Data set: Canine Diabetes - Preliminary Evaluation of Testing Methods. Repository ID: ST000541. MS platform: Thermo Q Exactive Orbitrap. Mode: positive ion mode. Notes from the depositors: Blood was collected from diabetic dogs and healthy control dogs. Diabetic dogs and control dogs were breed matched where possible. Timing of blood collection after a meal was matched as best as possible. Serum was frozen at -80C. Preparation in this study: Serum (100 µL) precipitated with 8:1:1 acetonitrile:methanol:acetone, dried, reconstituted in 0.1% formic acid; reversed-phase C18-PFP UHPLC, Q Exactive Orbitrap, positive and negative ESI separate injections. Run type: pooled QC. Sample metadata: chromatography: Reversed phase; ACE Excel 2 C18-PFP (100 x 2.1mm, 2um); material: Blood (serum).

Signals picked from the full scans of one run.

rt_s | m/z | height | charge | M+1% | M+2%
516 | 102.0619 | 2.6e5 | - | - | -
516 | 73.5316 | 1.3e5 | - | - | -
516 | 88.0756 | 2.3e5 | - | - | -
517 | 83.5168 | 2.4e5 | - | - | -
517 | 147.0305 | 1.8e5 | - | - | -
517 | 82.0191 | 1.4e5 | - | - | -
517 | 82.0221 | 6.4e5 | - | - | -
517 | 73.5316 | 1.4e5 | - | - | -
517 | 267.1562 | 1.0e5 | - | - | -
518 | 83.5168 | 2.3e5 | - | - | -
518 | 91.5237 | 1.5e5 | - | - | -
518 | 221.6086 | 1.5e5 | 2 | 25 | -
518 | 363.2367 | 2.8e5 | 1 | 19 | -
518 | 73.5316 | 1.2e5 | - | - | -
518 | 99.0138 | 2.8e5 | - | - | -
519 | 88.5089 | 1.1e5 | - | - | -
520 | 190.0705 | 9.9e4 | - | - | -
520 | 102.0608 | 3.0e5 | - | - | -
520 | 95.0438 | 2.4e5 | - | - | -
520 | 82.0221 | 6.6e5 | - | - | -
520 | 98.9841 | 2.4e5 | - | - | -
520 | 146.4993 | 1.2e5 | - | - | -
520 | 102.0627 | 1.8e5 | - | - | -
520 | 73.5316 | 1.4e5 | - | - | -
520 | 212.1177 | 2.9e5 | 1 | 14 | -
520 | 186.0183 | 1.9e5 | - | - | -
521 | 79.0178 | 3.5e5 | - | - | -
521 | 139.0516 | 5.6e5 | - | - | -
521 | 90.5067 | 2.2e5 | - | - | -
521 | 212.1404 | 2.6e5 | - | - | -
521 | 95.0437 | 2.4e5 | - | - | -
521 | 164.5582 | 2.2e5 | - | - | -
522 | 74.0600 | 5.1e5 | - | - | -
522 | 102.0069 | 2.8e5 | - | - | -
522 | 77.9985 | 1.6e5 | - | - | -
522 | 82.0220 | 5.9e5 | - | - | -
522 | 88.0756 | 2.5e5 | - | - | -
522 | 79.0177 | 3.3e5 | - | - | -
522 | 385.2187 | 9.9e4 | - | - | -
523 | 363.2366 | 6.8e5 | 1 | 24 | -
523 | 221.6086 | 3.5e5 | 2 | 32 | -
523 | 201.0956 | 1.5e5 | - | - | -
523 | 83.5168 | 2.6e5 | - | - | -
523 | 73.5316 | 1.4e5 | - | - | -
523 | 82.0220 | 6.4e5 | - | - | -
523 | 109.0416 | 2.4e5 | - | - | -
523 | 77.9985 | 1.6e5 | - | - | -
524 | 102.0611 | 2.8e5 | - | - | -
524 | 98.9841 | 2.6e5 | - | - | -
524 | 90.5067 | 2.1e5 | - | - | -
524 | 88.0756 | 2.5e5 | - | - | -
524 | 73.5316 | 1.4e5 | - | - | -
525 | 79.0178 | 3.4e5 | - | - | -
525 | 102.0066 | 2.9e5 | - | - | -
526 | 331.1078 | 1.1e5 | - | - | -
526 | 309.1261 | 1.0e5 | - | - | -
526 | 89.0597 | 3.6e5 | - | - | -
526 | 83.5168 | 2.7e5 | - | - | -
526 | 130.5619 | 2.1e5 | - | - | -
526 | 130.0860 | 1.6e5 | - | - | -
526 | 247.0844 | 1.1e5 | - | - | -
526 | 142.1224 | 2.0e5 | 1 | 9 | -
526 | 167.5570 | 1.1e5 | - | - | -
526 | 208.1901 | 2.9e5 | 1 | 13 | -
526 | 121.5566 | 2.0e5 | - | - | -
526 | 142.5716 | 1.4e5 | - | - | -
526 | 217.1330 | 1.2e5 | - | - | -
527 | 281.1487 | 3.5e5 | 1 | 19 | -
527 | 90.5067 | 2.2e5 | - | - | -
527 | 90.0085 | 1.1e5 | - | - | -
527 | 88.0756 | 2.4e5 | - | - | -
527 | 90.5484 | 1.0e5 | - | - | -
527 | 102.0609 | 3.0e5 | - | - | -
528 | 82.0221 | 6.7e5 | - | - | -
528 | 83.5168 | 2.4e5 | - | - | -
528 | 79.0178 | 3.3e5 | - | - | -
529 | 88.0756 | 2.5e5 | - | - | -
529 | 73.5316 | 1.5e5 | - | - | -
529 | 83.5168 | 2.3e5 | - | - | -
529 | 77.9985 | 1.7e5 | - | - | -
529 | 79.0178 | 2.9e5 | - | - | -
529 | 95.0437 | 2.4e5 | - | - | -
530 | 83.5168 | 2.3e5 | - | - | -
530 | 102.0073 | 3.1e5 | - | - | -
530 | 79.0178 | 2.9e5 | - | - | -
530 | 197.1147 | 1.2e5 | - | - | -
531 | 73.5316 | 1.6e5 | - | - | -
531 | 140.0541 | 1.4e5 | - | - | -
532 | 88.0756 | 2.6e5 | - | - | -
532 | 73.5316 | 1.4e5 | - | - | -
532 | 179.0632 | 1.9e5 | - | - | -
533 | 95.0438 | 2.6e5 | - | - | -
533 | 245.1377 | 2.3e5 | 1 | 12 | -
533 | 171.5644 | 1.7e5 | 2 | 16 | -
533 | 88.5090 | 1.0e5 | - | - | -
534 | 73.5316 | 1.6e5 | - | - | -
534 | 79.0178 | 3.1e5 | - | - | -
534 | 77.9985 | 1.4e5 | - | - | -
535 | 217.1065 | 4.1e5 | 1 | 11 | -
535 | 102.0049 | 2.4e5 | - | - | -
535 | 82.0221 | 7.4e5 | - | - | -
535 | 82.0192 | 1.4e5 | - | - | -
535 | 169.0568 | 1.3e5 | - | - | -
535 | 234.1328 | 1.2e5 | - | - | -
535 | 345.2263 | 1.1e5 | 1 | 24 | -
535 | 201.0957 | 1.2e5 | 2 | 24 | -
536 | 363.2366 | 2.1e5 | 1 | 23 | -
536 | 213.1842 | 1.3e5 | - | - | -
536 | 195.1739 | 1.1e5 | - | - | -
536 | 177.1634 | 1.0e5 | - | - | -
536 | 253.1767 | 2.3e5 | 1 | 17 | -
537 | 309.2263 | 2.5e5 | 1 | 17 | -
537 | 83.5168 | 2.5e5 | - | - | -
537 | 98.9841 | 2.4e5 | - | - | -
537 | 326.2528 | 1.1e5 | 1 | 23 | -
537 | 77.9985 | 1.6e5 | - | - | -
537 | 331.2081 | 2.5e5 | - | - | -
537 | 365.1197 | 1.9e5 | 1 | 17 | -
537 | 73.5316 | 1.6e5 | - | - | -
538 | 79.0178 | 3.1e5 | - | - | -
538 | 102.1417 | 1.0e5 | - | - | -
538 | 88.5089 | 9.9e4 | - | - | -
539 | 153.0543 | 2.4e5 | 1 | 12 | -
539 | 129.1272 | 1.6e5 | - | - | -
540 | 79.0178 | 2.9e5 | - | - | -
540 | 363.2365 | 2.6e5 | 1 | 22 | -
540 | 90.5067 | 2.5e5 | - | - | -
540 | 77.9985 | 1.7e5 | - | - | -
540 | 201.0954 | 1.2e5 | 2 | 26 | -
540 | 82.5371 | 4.3e5 | - | - | -
540 | 83.5168 | 2.5e5 | - | - | -
541 | 221.6086 | 4.4e5 | 2 | 23 | -
541 | 73.5316 | 1.7e5 | - | - | -
541 | 207.1585 | 4.7e5 | 1 | 11 | -
541 | 79.0178 | 3.3e5 | - | - | -
541 | 229.1405 | 3.2e5 | 1 | 11 | -
541 | 224.1849 | 2.7e5 | 1 | 14 | -
541 | 95.0437 | 2.6e5 | - | - | -
542 | 83.5168 | 2.2e5 | - | - | -
542 | 163.0454 | 1.0e5 | - | - | -
543 | 73.5316 | 1.4e5 | - | - | -
543 | 111.5366 | 5.0e5 | - | - | -
543 | 82.0221 | 6.8e5 | - | - | -
543 | 102.0059 | 3.5e5 | - | - | -
543 | 345.2262 | 3.5e5 | 1 | 21 | -
543 | 90.5067 | 2.4e5 | - | - | -
543 | 380.2633 | 2.1e5 | - | - | -
544 | 73.5316 | 1.6e5 | - | - | -
544 | 177.1268 | 1.0e5 | - | - | -
544 | 91.5044 | 1.0e5 | - | - | -
544 | 133.0315 | 3.5e5 | 1 | 7 | -
544 | 73.0284 | 1.0e5 | - | - | -
544 | 90.5066 | 2.3e5 | - | - | -
545 | 88.5090 | 1.2e5 | - | - | -
545 | 90.5066 | 2.0e5 | - | - | -
546 | 88.0756 | 2.6e5 | - | - | -
546 | 91.5044 | 1.1e5 | - | - | -
546 | 95.0438 | 2.9e5 | - | - | -
546 | 363.2367 | 2.0e5 | 1 | 21 | -
546 | 90.5066 | 2.2e5 | - | - | -
547 | 83.5168 | 2.7e5 | - | - | -
547 | 73.5316 | 1.6e5 | - | - | -
547 | 82.0220 | 7.6e5 | - | - | -
547 | 95.0438 | 2.8e5 | - | - | -
547 | 90.5066 | 2.2e5 | - | - | -
548 | 88.5089 | 1.0e5 | - | - | -
549 | 77.9985 | 1.6e5 | - | - | -
549 | 90.5066 | 2.4e5 | - | - | -
549 | 82.0221 | 6.1e5 | - | - | -
549 | 73.5316 | 1.6e5 | - | - | -
549 | 102.1410 | 1.0e5 | - | - | -
549 | 79.0178 | 3.0e5 | - | - | -
550 | 99.0138 | 2.7e5 | - | - | -
550 | 77.9985 | 1.7e5 | - | - | -
550 | 73.5316 | 1.7e5 | - | - | -
550 | 223.1300 | 1.4e5 | - | - | -
550 | 255.9432 | 1.1e5 | - | - | -
550 | 183.1377 | 1.2e5 | - | - | -
550 | 177.1269 | 2.3e5 | 1 | 20 | -
550 | 91.5044 | 1.1e5 | - | - | -
551 | 88.5089 | 1.0e5 | - | - | -
551 | 277.0530 | 3.0e5 | 1 | 13 | 5
551 | 82.0221 | 6.6e5 | - | - | -
551 | 88.0756 | 2.5e5 | - | - | -
551 | 199.1303 | 1.5e5 | - | - | -
551 | 82.0191 | 1.2e5 | - | - | -
552 | 79.0178 | 2.8e5 | - | - | -
552 | 82.0221 | 6.1e5 | - | - | -
552 | 95.0438 | 2.9e5 | - | - | -
552 | 83.5168 | 2.5e5 | - | - | -
552 | 90.5067 | 2.5e5 | - | - | -
552 | 91.5045 | 1.1e5 | - | - | -
552 | 102.1409 | 1.1e5 | - | - | -
553 | 101.9253 | 1.0e5 | - | - | -
553 | 171.1011 | 5.9e5 | 1 | 8 | -
553 | 185.0229 | 4.6e5 | - | - | -
553 | 125.0960 | 1.3e5 | - | - | -
553 | 156.0417 | 1.3e5 | - | - | -
553 | 269.1353 | 1.1e5 | - | - | -
553 | 189.1117 | 3.4e5 | 1 | 11 | -
553 | 175.5726 | 3.1e5 | 2 | 15 | -
553 | 102.0064 | 3.0e5 | - | - | -
553 | 95.0443 | 2.1e5 | - | - | -
554 | 268.0849 | 1.3e5 | - | - | -
554 | 79.0178 | 3.1e5 | - | - | -
554 | 90.5067 | 2.4e5 | - | - | -
554 | 102.0607 | 3.3e5 | - | - | -
555 | 104.5318 | 1.8e5 | - | - | -
555 | 91.5044 | 1.2e5 | - | - | -
555 | 73.5316 | 1.5e5 | - | - | -
555 | 83.5168 | 2.7e5 | - | - | -
555 | 90.0085 | 1.2e5 | - | - | -
556 | 102.0065 | 3.2e5 | - | - | -
556 | 73.5316 | 1.7e5 | - | - | -
557 | 77.9985 | 1.6e5 | - | - | -
557 | 79.0178 | 2.8e5 | - | - | -
557 | 88.0756 | 2.5e5 | - | - | -
557 | 82.0221 | 6.7e5 | - | - | -
558 | 83.5167 | 2.5e5 | - | - | -
558 | 90.5067 | 2.7e5 | - | - | -
558 | 91.5044 | 1.1e5 | - | - | -
559 | 77.9985 | 1.5e5 | - | - | -
559 | 88.5089 | 1.1e5 | - | - | -
559 | 79.0177 | 2.8e5 | - | - | -
559 | 95.0445 | 2.4e5 | - | - | -
559 | 183.0776 | 7.8e5 | 1 | 7 | -
559 | 82.0220 | 6.5e5 | - | - | -
559 | 90.5067 | 2.6e5 | - | - | -
560 | 79.0178 | 3.1e5 | - | - | -
560 | 73.0647 | 2.3e5 | - | - | -
560 | 73.5316 | 1.7e5 | - | - | -
560 | 77.9985 | 1.3e5 | - | - | -
561 | 102.0066 | 3.1e5 | - | - | -
561 | 131.1064 | 5.2e5 | 1 | 9 | -
561 | 156.0671 | 3.1e5 | 2 | 15 | -
561 | 170.0463 | 2.1e5 | - | - | -
561 | 91.5044 | 1.0e5 | - | - | -
561 | 236.1848 | 2.4e5 | - | - | -
561 | 159.0649 | 1.3e5 | - | - | -
561 | 149.5332 | 1.7e5 | - | - | -
562 | 245.1374 | 1.0e5 | - | - | -
562 | 88.5089 | 1.0e5 | - | - | -
562 | 77.9984 | 1.4e5 | - | - | -
563 | 91.5044 | 1.1e5 | - | - | -
563 | 79.0178 | 3.1e5 | - | - | -
563 | 82.0220 | 5.8e5 | - | - | -
563 | 73.5316 | 1.5e5 | - | - | -
564 | 91.5043 | 1.1e5 | - | - | -
564 | 251.1610 | 2.8e5 | 1 | 15 | -
564 | 77.9985 | 1.6e5 | - | - | -
564 | 211.1687 | 1.2e5 | - | - | -
564 | 89.0080 | 1.0e5 | - | - | -
564 | 91.5044 | 1.2e5 | - | - | -
565 | 92.5222 | 4.2e5 | - | - | -
565 | 82.0220 | 6.1e5 | - | - | -
565 | 102.0061 | 3.0e5 | - | - | -
565 | 82.0189 | 1.2e5 | - | - | -
566 | 90.5067 | 2.9e5 | - | - | -
566 | 83.5168 | 2.5e5 | - | - | -
566 | 79.0178 | 2.6e5 | - | - | -
566 | 73.5316 | 1.4e5 | - | - | -
567 | 90.5067 | 2.8e5 | - | - | -
567 | 82.0220 | 6.7e5 | - | - | -
567 | 77.9985 | 1.5e5 | - | - | -
567 | 367.2681 | 1.1e5 | 1 | 22 | -
567 | 88.0756 | 2.5e5 | - | - | -
567 | 102.0066 | 3.0e5 | - | - | -
567 | 384.2943 | 1.8e5 | - | - | -
567 | 389.2498 | 1.4e5 | 1 | 23 | -
568 | 345.2261 | 4.4e5 | 1 | 18 | -
568 | 212.6034 | 1.8e5 | - | - | -
568 | 102.0609 | 3.2e5 | - | - | -
568 | 83.5168 | 2.6e5 | - | - | -
568 | 155.0593 | 1.1e5 | 2 | 14 | -
570 | 88.0756 | 2.5e5 | - | - | -
570 | 91.5044 | 1.2e5 | - | - | -
570 | 367.2080 | 1.2e5 | 1 | 13 | -
570 | 90.5067 | 2.7e5 | - | - | -
570 | 90.0085 | 1.2e5 | - | - | -
570 | 82.0221 | 6.3e5 | - | - | -
570 | 327.2156 | 2.7e5 | 1 | 24 | -
571 | 102.0061 | 3.0e5 | - | - | -
571 | 88.5089 | 1.1e5 | - | - | -
571 | 73.5316 | 1.5e5 | - | - | -
571 | 82.0221 | 6.5e5 | - | - | -
571 | 79.0178 | 2.8e5 | - | - | -
572 | 92.5222 | 4.3e5 | - | - | -
572 | 77.9985 | 1.6e5 | - | - | -
572 | 218.2108 | 3.4e5 | - | - | -
573 | 73.5316 | 1.5e5 | - | - | -
573 | 83.5168 | 2.6e5 | - | - | -
574 | 88.0756 | 2.4e5 | - | - | -
574 | 82.0191 | 1.2e5 | - | - | -
574 | 102.1413 | 1.0e5 | - | - | -
575 | 79.0177 | 2.5e5 | - | - | -
575 | 91.5044 | 1.4e5 | - | - | -
575 | 73.5316 | 1.7e5 | - | - | -
575 | 79.0178 | 2.5e5 | - | - | -
576 | 99.0138 | 2.6e5 | - | - | -
576 | 82.0221 | 6.3e5 | - | - | -
576 | 83.5168 | 2.4e5 | - | - | -
576 | 95.0437 | 2.8e5 | - | - | -
576 | 91.5045 | 1.4e5 | - | - | -
576 | 88.5088 | 1.2e5 | - | - | -
576 | 89.0080 | 1.2e5 | - | - | -
577 | 88.0756 | 2.4e5 | - | - | -
577 | 82.0220 | 5.7e5 | - | - | -
577 | 77.9985 | 1.5e5 | - | - | -
577 | 82.0189 | 1.1e5 | - | - | -
577 | 176.1064 | 1.0e5 | - | - | -
578 | 214.1221 | 1.1e5 | - | - | -
578 | 79.0178 | 2.5e5 | - | - | -
578 | 345.2262 | 2.2e5 | 1 | 25 | -
578 | 73.5316 | 1.5e5 | - | - | -
578 | 367.2080 | 1.3e5 | 1 | 23 | -
578 | 90.5067 | 3.4e5 | - | - | -
578 | 83.5168 | 2.4e5 | - | - | -
579 | 77.9985 | 1.5e5 | - | - | -
579 | 246.1692 | 1.1e5 | - | - | -
579 | 95.0437 | 2.8e5 | - | - | -
579 | 134.0444 | 1.3e5 | - | - | -
579 | 90.5067 | 3.4e5 | - | - | -
579 | 147.0619 | 2.5e5 | - | - | -
579 | 88.0756 | 2.5e5 | - | - | -
579 | 83.5168 | 2.6e5 | - | - | -
579 | 88.5089 | 1.2e5 | - | - | -
580 | 73.5316 | 1.6e5 | - | - | -
580 | 82.0221 | 7.1e5 | - | - | -
580 | 102.0065 | 3.3e5 | - | - | -
580 | 109.0416 | 2.9e5 | - | - | -
580 | 79.0178 | 2.3e5 | - | - | -
580 | 91.5044 | 1.4e5 | - | - | -
581 | 77.9985 | 1.8e5 | - | - | -
581 | 91.5237 | 1.5e5 | - | - | -
581 | 79.0177 | 2.4e5 | - | - | -
582 | 255.1560 | 2.2e5 | 1 | 15 | -
582 | 233.1740 | 3.2e5 | 1 | 13 | -
583 | 90.5067 | 3.6e5 | - | - | -
583 | 79.0177 | 2.5e5 | - | - | -
583 | 88.0756 | 2.4e5 | - | - | -
583 | 73.5316 | 1.6e5 | - | - | -
583 | 88.5088 | 1.0e5 | - | - | -
584 | 73.5316 | 1.4e5 | - | - | -
584 | 77.9985 | 1.6e5 | - | - | -
584 | 82.0219 | 6.4e5 | - | - | -
585 | 90.5067 | 3.6e5 | - | - | -
585 | 73.5316 | 1.5e5 | - | - | -
585 | 82.0220 | 6.0e5 | - | - | -
585 | 141.1271 | 1.8e5 | - | - | -
585 | 95.0437 | 3.1e5 | - | - | -
585 | 211.0958 | 1.3e5 | - | - | -
586 | 149.0593 | 1.4e5 | - | - | -
586 | 79.0177 | 2.5e5 | - | - | -
586 | 91.5044 | 1.5e5 | - | - | -
586 | 77.9985 | 1.6e5 | - | - | -
587 | 73.5316 | 1.5e5 | - | - | -
588 | 73.5315 | 1.5e5 | - | - | -
588 | 82.5370 | 3.5e5 | - | - | -
588 | 95.0437 | 2.8e5 | - | - | -
589 | 73.5315 | 1.7e5 | - | - | -
589 | 88.0756 | 2.6e5 | - | - | -
589 | 79.0177 | 2.8e5 | - | - | -
589 | 82.0220 | 6.4e5 | - | - | -
589 | 90.5067 | 3.9e5 | - | - | -
589 | 83.5168 | 2.4e5 | - | - | -
590 | 102.0058 | 3.0e5 | - | - | -
590 | 103.0365 | 2.4e5 | - | - | -
590 | 173.1166 | 1.1e5 | - | - | -
591 | 91.5044 | 1.8e5 | - | - | -
591 | 90.0085 | 1.2e5 | - | - | -
591 | 162.0672 | 2.5e5 | - | - | -
592 | 82.0221 | 6.1e5 | - | - | -
592 | 73.5316 | 1.6e5 | - | - | -
592 | 171.1375 | 1.4e5 | - | - | -
592 | 367.2079 | 1.4e5 | - | - | -
593 | 83.5168 | 2.4e5 | - | - | -
593 | 91.5044 | 1.6e5 | - | - | -
593 | 79.0177 | 2.6e5 | - | - | -
593 | 84.0637 | 2.9e5 | - | - | -
595 | 442.3363 | 1.9e5 | - | - | -
595 | 447.2918 | 9.9e4 | 1 | 27 | -
595 | 82.0221 | 6.5e5 | - | - | -
595 | 90.5067 | 4.1e5 | - | - | -
595 | 91.5044 | 1.5e5 | - | - | -
596 | 102.0063 | 3.0e5 | - | - | -
596 | 73.5316 | 1.5e5 | - | - | -
596 | 327.2155 | 2.5e5 | 1 | 22 | -
596 | 83.5168 | 2.4e5 | - | - | -
596 | 367.2079 | 1.2e5 | - | - | -
596 | 223.1685 | 4.1e5 | 1 | 17 | -
596 | 91.5044 | 1.7e5 | - | - | -
596 | 205.1581 | 1.1e5 | - | - | -
596 | 261.1589 | 2.4e5 | 1 | 18 | 58
597 | 205.0966 | 2.2e5 | 1 | 16 | -
597 | 283.1402 | 1.1e5 | - | - | -
597 | 90.5067 | 4.2e5 | - | - | -
597 | 88.0756 | 2.6e5 | - | - | -
597 | 77.9984 | 1.2e5 | - | - | -
597 | 73.5316 | 1.6e5 | - | - | -
598 | 222.1458 | 2.9e5 | - | - | -
